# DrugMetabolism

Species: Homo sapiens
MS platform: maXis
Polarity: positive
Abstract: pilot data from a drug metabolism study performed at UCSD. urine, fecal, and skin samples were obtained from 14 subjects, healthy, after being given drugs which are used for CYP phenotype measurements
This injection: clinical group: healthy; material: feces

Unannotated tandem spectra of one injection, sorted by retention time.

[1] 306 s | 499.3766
499.3749  999
497.3581  193
89.0554  79
497.2823  68
479.3905  53
283.1736  43
496.3967  41
167.1060  30
355.2255  30
169.0577  27

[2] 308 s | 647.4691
647.4688  999
337.1047  173
217.1033  61
630.4376  53
337.2504  47
645.4334  46
644.3301  45
187.1194  43
193.1714  43
338.1076  43

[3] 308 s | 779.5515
779.5484  999
735.4977  76
337.1031  60
775.4602  53
482.3595  50
435.2487  44
199.1552  43
402.1939  41
463.3037  40
505.2603  39

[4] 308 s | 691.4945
691.4959  999
689.4463  108
688.4476  45
257.0945  42
688.7350  41
344.6831  40
155.0325  35
688.3571  35
675.9351  34
688.4247  34

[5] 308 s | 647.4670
647.4681  999
645.4410  100
337.1079  76
644.4467  52
644.9971  44
482.2693  38
435.2451  34
338.1065  30
501.2570  30
645.3916  30

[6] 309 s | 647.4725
647.4697  999
337.1024  120
338.1018  46
645.4188  43
500.3983  36
645.0098  29
551.3723  28
644.3585  28
151.1115  27
644.4371  27

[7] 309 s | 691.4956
691.4949  999
159.0302  54
689.4603  39
689.4106  36
688.4069  35
365.1385  34
337.0976  33
688.4925  33
235.1718  27
167.0333  26

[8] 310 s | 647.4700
647.4728  999
337.1081  121
645.4348  73
645.4051  46
421.3394  36
252.1063  29
129.0668  28
195.1019  28
395.3654  27
457.3829  27

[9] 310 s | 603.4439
603.4420  999
601.4191  55
601.3015  23
427.3475  22
570.3984  20
601.3730  20
552.3412  20
601.6931  19
600.5104  18
175.1028  17

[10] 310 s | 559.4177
559.4176  999
557.3419  88
523.3405  60
557.3013  42
193.0667  22
557.4099  21
149.0565  20
556.4283  20
519.2772  19
162.0919  19

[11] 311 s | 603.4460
603.4424  999
601.4208  41
601.3310  33
433.3232  20
101.0611  18
534.3018  18
567.3852  18
469.3387  17
367.1534  16
413.3268  16

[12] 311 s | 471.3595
471.3656  999
453.3353  193
469.3342  72
451.3849  54
189.1124  41
383.3195  39
425.3391  36
407.3262  32
351.0027  30
116.0678  28

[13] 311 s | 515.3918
515.3883  999
513.3591  242
397.2721  46
512.3496  41
399.2840  37
319.1690  29
457.3282  28
414.2802  26
263.1746  25
440.3153  24

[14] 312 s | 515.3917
515.3895  999
513.3573  130
512.3501  42
399.2860  32
441.2988  28
365.2071  22
496.4011  22
397.2880  21
496.4320  21
414.3072  20

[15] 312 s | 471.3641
471.3631  999
469.3338  89
453.3338  65
296.1778  47
175.1339  34
454.3044  33
426.3298  32
85.0941  30
201.1629  30
437.2910  28

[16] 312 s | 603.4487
603.4410  999
601.4104  61
133.0818  57
601.3721  42
599.9198  33
587.4029  32
476.6832  31
381.3159  29
300.2917  27
505.3011  26

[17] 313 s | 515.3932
515.3890  999
513.3542  205
397.2831  30
512.3521  30
168.1028  20
347.2287  20
415.2886  20
429.2834  20
300.1989  18
501.7639  18

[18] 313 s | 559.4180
559.4174  999
557.3924  61
556.3370  54
557.3636  54
289.1472  41
539.3916  36
177.1075  26
482.2930  26
556.9290  25
538.7882  24

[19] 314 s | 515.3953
515.3947  999
513.3559  371
397.2684  180
372.2489  53
99.1151  52
346.2582  49
167.0637  37
287.1963  37
350.0118  37
357.3559  34

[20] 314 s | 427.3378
427.3392  999
425.3214  56
411.3615  54
353.2780  42
201.1366  35
425.4585  32
161.0971  29
397.2970  29
324.2800  28
151.1436  27

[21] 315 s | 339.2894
337.1048  999
339.2908  400
83.0816  70
265.2555  41
189.0227  31
170.9954  30

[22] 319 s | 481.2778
481.2771  999
479.3505  160
443.3509  156
478.3376  82
461.3516  64
397.3605  61
281.1788  58
316.2002  50
463.3739  47
444.3558  46

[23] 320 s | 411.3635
411.3673  999
215.1763  289
203.1785  262
393.3570  220
109.0995  199
409.3308  193
131.0813  190
217.2015  180
233.1869  169
191.1809  162

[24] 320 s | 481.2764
481.2806  999
479.3403  316
443.3546  289
461.3594  289
479.2628  276
423.2035  171
444.3517  137
113.0586  112
479.3927  99
436.3860  96

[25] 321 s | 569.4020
569.4012  999
567.3831  216
337.1050  121
565.3782  112
235.7870  109
449.2312  103
85.0933  100
566.5709  100
558.3882  91
186.1229  88

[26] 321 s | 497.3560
495.3233  999
459.3525  701
381.2861  686
229.0471  611
125.0553  567
494.2755  552
207.1404  522
430.3390  522
283.1465  507
481.3410  507

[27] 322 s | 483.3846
483.3818  999
481.3641  320
481.2728  43
480.3142  37
466.3987  24
481.4265  22
464.3003  21
135.0744  18
173.0960  17
327.2707  17

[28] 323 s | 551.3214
551.3177  999
549.3088  98
478.2490  74
549.3627  61
521.3574  41
221.1361  39
294.6833  34
323.1378  34
369.3152  32
384.2102  32

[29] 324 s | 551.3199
551.3206  999
549.3054  62
477.2455  62
449.2514  32
337.1080  31
451.2646  26
549.3792  24
198.2321  18
548.3407  17
549.8090  17

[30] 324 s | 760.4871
760.4821  999
758.4843  123
406.2017  98
758.0136  96
757.5186  91
107.0681  81
296.0890  79
393.2249  79
133.0881  74
213.9384  74

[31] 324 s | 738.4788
738.4760  999
735.4604  150
736.4794  109
735.5022  85
735.4032  81
467.3053  78
736.5270  76
592.8603  69
367.1470  66
307.2063  62

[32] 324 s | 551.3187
551.3206  999
549.3130  120
549.4420  55
548.3661  37
549.3739  34
549.4135  33
509.3410  31
494.0065  30
371.2021  26
451.3643  26

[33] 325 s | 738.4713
738.4694  999
735.5218  474
735.9985  303
736.5118  283
295.2288  136
441.3224  136
275.1925  123
626.4460  116
706.9813  109
736.3756  106

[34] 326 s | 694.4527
694.4500  999
691.4948  366
692.3665  314
691.3571  237
692.4804  148
221.1434  105
691.9594  91
692.4302  72
467.7060  63
689.1549  59

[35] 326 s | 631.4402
631.4395  999
629.4410  344
143.0234  106
175.1098  93
628.3724  79
333.1570  64
212.1400  59
215.1452  56
372.3337  56
348.3550  54

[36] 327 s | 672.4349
672.4354  999
651.6182  67
661.9550  67
669.4310  63
589.4553  61
670.4615  61
265.1616  60
670.3686  59
669.4861  57
669.9860  56

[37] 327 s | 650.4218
650.4211  999
647.4769  521
337.1001  199
648.4606  185
647.3446  174
648.3538  72
223.1104  36
468.3683  35
367.2054  32
373.2719  32

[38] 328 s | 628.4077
628.4099  999
626.5045  60
626.4236  48
625.0624  48
144.0826  44
625.4326  38
89.0514  34
167.0758  34
313.0655  34
457.3363  33

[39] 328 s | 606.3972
606.3934  999
603.4451  406
604.4431  203
603.3330  48
595.4025  38
177.1143  34
133.0817  32
395.2847  32
144.0746  30
569.3862  29

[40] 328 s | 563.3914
207.1362  999
563.3913  996
560.4177  702
561.4186  702
298.1385  543
251.1208  529
267.1509  456
165.0845  280
207.1003  245
409.2563  225

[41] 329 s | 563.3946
563.3914  999
207.1324  819
267.1593  565
560.4233  414
298.1361  409
251.1252  266
249.1418  244
207.0983  218
124.0484  191
561.3798  169

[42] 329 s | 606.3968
606.3976  999
603.4412  497
604.4399  129
591.4584  62
366.2573  43
526.2422  41
603.9194  39
124.0758  34
166.0920  33
397.3496  32

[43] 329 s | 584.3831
584.3819  999
133.0848  64
558.0217  37
581.3986  33
582.4328  32
114.0600  26
197.1113  25
178.9926  22
221.1558  22
245.1909  22

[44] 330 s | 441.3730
423.3630  999
441.3763  967
424.3710  570
405.3528  464
149.1308  346
269.2221  317
439.3462  253
159.1159  234
406.3566  211
177.1605  199

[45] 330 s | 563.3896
207.1342  999
563.3844  594
298.1383  450
267.1561  386
207.0972  253
265.2499  240
251.1247  219
283.2567  203
266.1508  179
208.1394  178

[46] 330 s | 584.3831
584.3811  999
558.0093  94
576.8995  49
581.3555  43
582.2871  41
582.3712  41
151.0768  39
139.0646  37
299.3352  37
207.1544  32

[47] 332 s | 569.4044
569.4016  999
567.3988  86
310.3088  65
566.8793  65
566.5579  61
549.2399  58
567.3516  57
566.4111  55
197.1523  50
567.2118  45

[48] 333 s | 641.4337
641.4384  999
639.4818  135
244.1628  117
638.5023  87
638.3885  71
638.4521  63
313.1953  59
245.2250  56
639.6058  56
89.0581  47

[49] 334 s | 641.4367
641.4319  999
171.0161  97
391.2980  79
638.3760  58
631.9466  55
566.3375  52
639.4706  50
288.1807  47
261.2191  45
227.1637  44

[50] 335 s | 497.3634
497.3609  999
495.3498  580
381.2805  406
339.2891  188
382.2845  188
495.3069  124
129.0446  104
260.9977  101
81.0643  97
399.2895  97

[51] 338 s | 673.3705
670.4559  999
673.3663  825
670.9577  593
671.4409  488
670.5399  160
407.2096  133
337.1035  123
341.0450  112
445.2332  106
341.2466  102

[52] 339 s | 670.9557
670.9531  999
668.4984  192
225.0971  160
83.0121  143
239.1244  143
544.9928  143
323.2220  131
668.4572  131
531.4878  111
353.1064  106

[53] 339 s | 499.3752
499.3734  999
497.3683  175
496.3452  46
246.0864  27
303.1929  23
497.2850  23
177.0078  22
190.1153  22
155.0088  21
209.1504  21

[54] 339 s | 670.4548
670.4584  999
667.4686  136
186.1237  98
668.4484  90
401.2281  79
199.1525  77
337.1042  77
189.1169  69
667.3948  69
529.2288  65

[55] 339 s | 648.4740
337.1032  999
117.0879  196
108.0803  189
204.1468  164
137.1034  145
166.1264  135
175.1296  115
99.0739  113
338.1119  95
347.2480  95

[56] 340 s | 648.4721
337.1042  999
175.1286  438
645.4760  282
233.1720  210
137.1122  200
166.1246  185
262.1925  168
204.1527  151
108.0813  131
115.0665  129

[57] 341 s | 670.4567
670.4559  999
643.5718  67
668.4436  45
668.6285  40
411.2633  39
175.1383  38
312.6603  37
265.1544  36
667.5016  36
147.1164  35

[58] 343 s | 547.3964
207.0975  999
547.3897  489
282.1437  312
393.2626  232
377.2721  211
191.1393  207
235.1259  181
545.3965  181
250.1526  177
283.1518  177

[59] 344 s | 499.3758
499.3742  999
459.3295  275
497.3636  125
460.3210  94
212.0085  43
460.3599  42
418.8932  36
497.2934  35
151.1079  33
311.0552  32

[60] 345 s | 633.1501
633.1502  999
371.0956  139
357.0635  93
374.0985  74
223.0634  74
358.0702  67
108.0866  59
630.4562  55
373.0964  51
355.0702  44

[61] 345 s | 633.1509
633.1481  999
373.0944  227
357.0660  164
630.4535  144
371.1056  136
374.0949  88
118.0897  84
631.4398  82
355.0716  76
233.1685  68

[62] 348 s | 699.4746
699.4749  999
696.5057  55
697.5163  46
697.4761  40
697.0096  37
244.1704  32
185.0969  29
696.2176  29
329.0019  28
398.2587  28

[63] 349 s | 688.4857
215.1439  999
186.1256  694
244.1616  544
185.1157  461
685.4318  451
302.2057  427
175.1319  402
117.0842  364
99.0746  319
302.7050  316

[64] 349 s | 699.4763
699.4742  999
697.4849  70
696.9839  64
697.0193  53
696.4978  52
337.1152  51
697.5329  48
338.1031  42
692.1606  39
306.2917  34

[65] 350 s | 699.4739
699.4772  999
696.5048  170
244.1694  129
185.1231  113
697.4565  94
243.1634  76
302.2069  76
363.0086  71
696.6002  71
697.6105  71

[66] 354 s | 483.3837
483.3796  999
405.3578  131
481.3636  111
411.3711  91
481.4010  85
481.2832  72
198.1841  63
297.2225  63
181.0958  61
435.3978  54

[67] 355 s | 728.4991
728.4974  999
337.1023  315
338.1040  67
437.3577  58
108.0774  57
532.3860  53
233.1694  51
726.5498  51
724.9628  47
175.1296  43

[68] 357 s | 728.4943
728.4987  999
725.4799  46
186.1206  46
685.4474  44
345.0847  37
726.5460  36
277.1860  34
725.9842  28
391.1461  25
429.2755  25

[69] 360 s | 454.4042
454.4081  999
452.2697  100
135.1128  81
80.0432  76
83.0775  76
274.2677  70
261.2593  65
228.2395  60
403.7424  60
363.2289  54

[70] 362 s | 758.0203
758.0259  999
755.5121  216
756.5030  206
591.4562  135
269.1659  125
689.0026  105
144.0898  101
233.1724  101
331.2299  98
491.0717  98

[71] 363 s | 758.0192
758.0156  999
755.0460  106
157.1039  78
445.2371  65
603.5385  55
508.2455  53
224.1699  51
231.2047  51
755.5394  49
175.1310  48

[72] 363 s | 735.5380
233.1747  999
117.0867  753
175.1297  711
262.1947  694
204.1533  399
137.1032  330
157.1219  300
291.2192  278
166.1299  251
195.1453  185

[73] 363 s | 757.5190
757.5189  999
755.0201  75
755.5760  53
578.5250  39
118.0897  35
755.5378  34
261.1274  33
331.7346  33
99.0705  32
617.5729  31

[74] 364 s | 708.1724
708.1707  999
374.0981  152
357.0757  83
365.1323  81
705.3784  81
300.0638  65
362.0263  65
299.0822  61
313.1342  58
385.3138  58

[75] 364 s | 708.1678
708.1706  999
373.0931  126
223.0674  88
365.1320  71
705.3779  68
358.0681  65
375.0861  64
355.0760  59
160.9845  58
287.0081  55

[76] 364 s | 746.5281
186.1212  999
117.0869  710
215.1451  601
244.1660  531
273.1846  515
447.2939  385
737.5049  282
233.1716  239
99.0755  236
157.1179  229

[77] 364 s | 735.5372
233.1720  999
117.0867  756
137.1040  650
108.0801  552
175.1309  520
204.1567  317
262.1988  256
115.0714  235
166.1264  127
234.1820  124

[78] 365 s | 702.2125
355.0704  999
371.1000  774
299.0577  581
223.0630  483
429.0876  373
225.0420  335
356.0725  258
285.0078  249
297.0788  246
446.1099  240

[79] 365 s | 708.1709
708.1703  999
365.1384  320
357.0681  252
447.1219  220
374.0929  196
706.4827  184
371.1082  176
431.0770  164
446.1194  152
640.0604  132

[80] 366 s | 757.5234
757.5184  999
337.1083  167
755.0471  128
176.1349  91
755.5530  91
338.1192  70
411.3613  62
157.0978  61
189.0914  55
251.0131  55

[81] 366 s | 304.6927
293.6790  999
294.1911  926
171.9725  869
141.9835  738
263.8882  564
287.1989  564
261.1846  535
280.8930  535
121.0969  463
175.1125  449

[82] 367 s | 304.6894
171.9770  999
139.9837  519
298.9109  473
173.9717  446
276.9138  266
293.1801  266
293.6817  266
252.9054  253
85.0975  246
213.1272  240

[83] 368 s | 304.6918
171.9795  999
294.1810  428
252.9039  285
298.9111  285
91.0599  235
213.1124  235
303.1607  235
250.9010  221
139.9838  207
116.9640  193

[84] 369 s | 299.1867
299.1846  999
253.1740  110
294.8295  92
198.0888  89
231.0630  86
238.0322  80
239.8650  77
282.2758  68
255.0935  65
257.9115  65

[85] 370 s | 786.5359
786.5429  999
784.1970  129
303.2089  115
783.8494  103
337.1151  100
352.8311  91
743.0358  91
184.0678  88
307.1892  88
621.4295  88

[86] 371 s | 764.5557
175.1317  999
233.1748  828
291.2143  641
117.0870  585
166.1275  498
204.1526  355
262.1980  311
320.2411  299
157.1190  292
137.1068  246

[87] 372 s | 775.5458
186.1220  999
273.1840  699
302.2076  656
244.1659  536
389.2559  478
215.1422  447
117.0867  411
175.1310  408
447.3033  374
621.4244  303

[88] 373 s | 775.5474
273.1871  999
447.2936  789
215.1450  742
244.1630  713
117.0859  605
186.1189  573
302.2068  543
389.2658  538
505.3376  447
157.1200  415

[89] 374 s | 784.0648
781.5562  999
117.0882  784
175.1325  676
150.0470  599
108.0816  553
365.1574  538
319.0659  522
375.9349  507
487.1129  507
730.6397  507

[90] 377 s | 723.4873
663.4556  999
664.4542  377
685.4341  289
551.3242  262
607.3926  262
495.2660  184
665.4604  174
608.3936  126
686.4399  61
193.1474  57

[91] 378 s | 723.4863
663.4540  999
607.3896  479
664.4545  434
685.4339  345
551.3307  307
495.2653  206
608.3965  171
552.3284  113
686.4387  109
665.4473  108

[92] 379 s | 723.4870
663.4539  999
664.4587  408
607.3920  262
685.4377  253
551.3272  200
665.4552  120
495.2672  115
608.3959  100
686.4409  80
552.3301  76

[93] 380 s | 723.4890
663.4536  999
664.4575  444
607.3918  288
685.4370  270
551.3252  197
608.3953  130
495.2675  118
439.2050  93
665.4545  88
686.4385  65

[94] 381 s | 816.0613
816.0596  999
814.5537  370
813.5858  200
813.0908  134
175.1306  125
108.0859  78
371.2411  68
216.1514  59
729.8517  57
157.1366  56

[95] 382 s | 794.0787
175.1292  999
233.1739  833
117.0862  753
137.1013  538
166.1254  500
262.1951  458
349.2645  243
157.1196  232
291.2144  232
204.1541  212

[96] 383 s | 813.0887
117.0868  999
175.1326  866
621.4103  799
166.1271  777
515.3505  754
737.5026  754
810.6135  710
153.1043  688
679.4968  666
273.1840  644

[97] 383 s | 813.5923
389.2523  999
813.5833  999
337.1058  931
621.4290  908
186.1217  840
562.3535  818
812.0920  795
780.4893  659
664.4656  636
173.0763  613

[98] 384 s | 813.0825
175.1315  999
737.4948  722
607.3683  707
607.4077  615
564.3864  522
726.9116  461
754.5635  446
154.0598  430
456.3845  430
117.0892  415

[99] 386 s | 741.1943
299.0616  999
503.1089  528
429.0883  406
504.1062  388
239.0936  302
505.1077  300
359.0279  291
355.0688  269
300.0610  243
415.0386  213

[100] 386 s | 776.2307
371.0986  999
355.0710  972
299.0606  552
223.0623  524
372.1007  493
445.1207  416
356.0739  402
359.0269  377
429.0882  355
225.0410  228
